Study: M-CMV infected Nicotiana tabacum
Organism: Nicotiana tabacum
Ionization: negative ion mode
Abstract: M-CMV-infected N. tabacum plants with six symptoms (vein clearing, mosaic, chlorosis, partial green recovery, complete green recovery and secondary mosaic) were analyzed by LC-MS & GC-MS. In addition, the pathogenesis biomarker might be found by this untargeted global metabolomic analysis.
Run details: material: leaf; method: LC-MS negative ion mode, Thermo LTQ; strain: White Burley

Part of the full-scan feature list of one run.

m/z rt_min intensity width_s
502.7 2.67 4.9e2 9
461.4 2.67 4.8e2 3
275.0 2.68 2.2e3 2
341.1 2.68 1.1e3 4
563.1 2.68 4.7e2 2
431.3 2.69 2.0e3 2
407.2 2.69 1.4e3 2
465.1 2.69 9.1e2 3
517.1 2.69 8.5e2 2
372.7 2.69 6.2e2 4
357.2 2.69 6.0e2 7
385.2 2.69 4.6e2 13
619.1 2.69 7.1e2 4
258.4 2.69 6.5e2 3
235.0 2.70 3.5e3 3
191.1 2.70 1.8e3 4
317.0 2.70 4.7e2 7
415.2 2.71 1.5e3 3
271.2 2.71 1.5e3 2
96.2 2.71 1.0e3 5
305.0 2.71 7.5e2 3
475.3 2.71 7.4e2 3
460.4 2.71 5.2e2 9
428.1 2.71 4.8e2 6
345.2 2.72 1.0e3 3
937.3 2.72 8.4e2 3
316.1 2.72 5.7e2 5
359.2 2.73 6.2e2 6
417.3 2.74 9.6e2 3
228.3 2.74 9.4e2 11
518.2 2.74 5.8e2 9
564.2 2.74 4.7e2 4
367.2 2.75 1.6e3 6
535.3 2.75 5.5e2 4
351.2 2.75 9.7e2 2
313.2 2.75 5.2e2 7
347.1 2.76 2.7e3 2
428.5 2.76 4.7e2 5
670.3 2.77 1.7e3 3
449.2 2.77 1.6e3 3
303.1 2.77 8.7e2 2
281.2 2.77 6.4e2 16
502.2 2.77 5.7e2 6
521.2 2.77 4.9e2 5
494.3 2.78 8.0e2 3
405.2 2.78 6.8e2 3
244.2 2.78 5.6e2 29
368.2 2.78 5.5e2 8
388.2 2.79 2.0e3 3
549.2 2.79 1.2e3 2
251.0 2.79 1.1e3 7
441.0 2.79 8.6e2 2
314.7 2.79 7.4e2 6
433.1 2.79 5.2e2 3
408.6 2.79 5.0e2 2
547.2 2.79 4.8e2 4
328.2 2.80 4.7e2 3
96.2 2.80 9.8e2 4
369.2 2.80 5.7e2 4
370.4 2.80 5.2e2 4
366.3 2.80 5.2e2 7
293.1 2.81 2.3e3 2
719.2 2.81 5.5e2 5
446.9 2.81 5.4e2 8
90.2 2.82 2.4e3 10
203.1 2.82 1.8e3 5
329.0 2.82 1.1e3 4
515.3 2.82 7.1e2 3
272.3 2.82 6.7e2 7
534.8 2.82 6.4e2 6
258.9 2.82 6.1e2 8
280.5 2.82 5.9e2 12
250.3 2.83 1.8e3 9
453.2 2.83 8.6e2 4
258.7 2.83 6.9e2 7
236.5 2.84 1.8e3 6
507.2 2.84 7.1e2 3
317.3 2.84 7.0e2 17
248.1 2.84 6.7e2 6
260.2 2.84 4.6e2 5
424.5 2.85 5.0e2 8
701.3 2.85 1.7e3 3
303.2 2.85 1.5e3 2
263.1 2.85 1.1e3 3
206.2 2.85 8.4e2 12
313.1 2.85 5.7e2 6
391.2 2.85 5.5e2 13
807.2 2.85 5.4e2 5
472.9 2.86 1.7e3 4
295.2 2.86 1.1e3 3
435.3 2.86 7.4e2 5
498.9 2.86 6.9e2 5
273.0 2.86 6.7e2 5
409.0 2.86 5.5e2 4
453.6 2.86 5.0e2 3
358.9 2.86 4.7e2 8
325.1 2.86 4.6e2 5
819.1 2.87 2.1e3 2
98.1 2.87 1.9e3 61
413.0 2.87 1.4e3 4
793.3 2.87 8.4e2 3
217.1 2.87 6.4e2 4
671.4 2.87 6.1e2 3
418.3 2.87 6.0e2 3
837.0 2.88 2.4e3 2
229.0 2.88 1.4e3 5
371.2 2.88 5.9e2 7
314.3 2.88 5.9e2 7
266.3 2.88 5.1e2 11
661.1 2.88 4.6e2 4
250.2 2.89 1.2e3 5
405.2 2.89 5.3e2 2
894.3 2.89 4.9e2 6
299.2 2.90 9.4e2 3
388.0 2.90 8.6e2 2
430.9 2.90 7.7e2 3
390.4 2.90 6.3e2 7
412.2 2.90 4.8e2 7
247.0 2.91 1.5e3 6
708.4 2.91 8.0e2 3
730.5 2.91 7.5e2 2
559.1 2.91 5.1e2 5
495.1 2.91 2.3e3 3
386.4 2.91 1.3e3 4
586.3 2.91 1.3e3 2
305.3 2.91 1.3e3 2
498.1 2.91 1.2e3 3
296.0 2.91 1.1e3 3
493.4 2.91 9.7e2 4
462.3 2.91 8.7e2 3
300.2 2.91 8.4e2 4
415.3 2.91 8.2e2 3
442.1 2.91 7.9e2 5
578.0 2.92 3.5e3 3
379.3 2.92 3.1e3 2
363.2 2.92 2.0e3 4
389.2 2.92 1.5e3 5
380.4 2.92 1.4e3 3
263.1 2.92 1.4e3 4
953.3 2.92 8.7e2 1
859.3 2.92 8.4e2 3
216.2 2.92 8.2e2 4
307.4 2.92 6.5e2 1
517.5 2.92 5.4e2 3
658.9 2.92 5.2e2 7
491.2 2.92 4.9e2 3
581.3 2.92 4.8e2 5
236.0 2.93 4.1e3 2
245.9 2.93 3.4e3 3
261.0 2.93 3.0e3 3
640.2 2.93 2.2e3 2
378.2 2.93 1.4e3 2
496.4 2.93 1.4e3 3
359.3 2.93 1.2e3 4
330.0 2.93 1.1e3 5
642.2 2.93 1.1e3 4
569.3 2.93 9.5e2 2
259.3 2.93 9.4e2 2
238.1 2.93 7.4e2 3
407.3 2.93 7.2e2 3
693.4 2.93 7.1e2 3
503.3 2.93 6.7e2 6
570.2 2.93 6.4e2 4
541.3 2.93 6.2e2 5
312.1 2.93 5.1e2 5
504.5 2.93 4.8e2 3
571.7 2.93 4.6e2 2
437.1 2.93 4.2e3 3
385.2 2.93 3.2e3 3
841.1 2.93 3.0e3 3
857.1 2.93 2.6e3 2
839.1 2.93 2.4e3 2
624.2 2.93 2.3e3 1
439.1 2.93 2.0e3 2
453.2 2.93 2.0e3 2
843.1 2.93 1.8e3 3
451.2 2.93 1.3e3 3
258.1 2.93 1.3e3 3
536.2 2.93 1.1e3 4
871.5 2.93 1.0e3 2
515.4 2.93 1.0e3 3
289.2 2.93 9.6e2 4
272.1 2.93 7.8e2 4
259.8 2.93 7.7e2 2
298.1 2.93 7.5e2 3
543.4 2.93 7.4e2 3
383.1 2.93 7.3e2 8
435.1 2.93 7.1e2 4
852.3 2.93 6.8e2 2
657.9 2.93 6.7e2 2
747.4 2.93 6.7e2 8
678.2 2.93 5.0e2 4
506.3 2.93 5.0e2 6
627.1 2.93 4.6e2 2
284.2 2.94 4.0e3 4
859.0 2.94 1.9e3 3
383.8 2.94 1.4e3 3
347.3 2.94 1.4e3 3
322.2 2.94 1.1e3 3
343.4 2.94 9.2e2 4
